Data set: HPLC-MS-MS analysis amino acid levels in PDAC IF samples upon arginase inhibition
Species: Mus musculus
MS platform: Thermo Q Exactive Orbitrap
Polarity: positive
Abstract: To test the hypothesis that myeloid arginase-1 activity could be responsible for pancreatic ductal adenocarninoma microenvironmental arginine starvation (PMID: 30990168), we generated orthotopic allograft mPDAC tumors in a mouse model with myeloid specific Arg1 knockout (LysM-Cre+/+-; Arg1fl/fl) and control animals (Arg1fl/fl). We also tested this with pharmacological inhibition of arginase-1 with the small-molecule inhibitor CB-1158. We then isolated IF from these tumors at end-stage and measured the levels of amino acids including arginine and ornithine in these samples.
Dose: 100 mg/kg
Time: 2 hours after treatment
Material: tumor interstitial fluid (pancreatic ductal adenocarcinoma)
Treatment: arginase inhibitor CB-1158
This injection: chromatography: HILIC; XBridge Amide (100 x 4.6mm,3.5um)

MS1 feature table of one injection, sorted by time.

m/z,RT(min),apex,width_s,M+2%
316.1746,8.20,3.7e4,9,-
204.2200,8.20,3.5e4,16,-
219.0262,8.23,6.8e5,16,-
198.0969,8.23,6.1e5,14,-
293.0628,8.23,2.3e5,13,-
224.1252,8.23,2.1e5,10,-
246.1070,8.23,1.9e5,8,-
277.0890,8.23,1.8e5,13,-
215.1387,8.23,1.7e5,20,-
320.0646,8.23,1.6e5,17,-
288.1485,8.23,1.4e5,11,-
245.1063,8.23,1.2e5,13,-
263.0612,8.23,9.9e4,16,-
207.0986,8.23,8.4e4,12,-
206.0478,8.23,7.4e4,7,-
150.0771,8.23,7.3e4,14,-
107.0743,8.23,7.0e4,11,-
220.5572,8.23,6.6e4,7,-
210.1317,8.23,6.1e4,13,-
407.0744,8.23,6.0e4,11,-
290.0331,8.23,6.0e4,10,-
253.0747,8.23,5.8e4,10,-
208.1621,8.23,4.7e4,22,-
141.0479,8.23,4.6e4,9,-
109.0810,8.23,4.4e4,13,-
127.0388,8.23,4.0e4,13,-
169.0968,8.23,3.5e4,17,-
326.0093,8.23,3.3e4,6,-
211.1049,8.25,3.7e5,10,-
89.1072,8.25,2.3e5,21,-
174.0873,8.25,2.0e5,13,-
278.0800,8.25,8.6e4,10,-
145.0493,8.25,8.3e4,19,-
158.1174,8.25,8.1e4,19,-
358.2691,8.25,7.8e4,12,-
264.9496,8.25,7.8e4,9,-
112.1120,8.25,7.2e4,27,-
257.1240,8.25,4.8e4,7,-
279.1005,8.25,4.2e4,7,-
267.0883,8.25,3.9e4,6,-
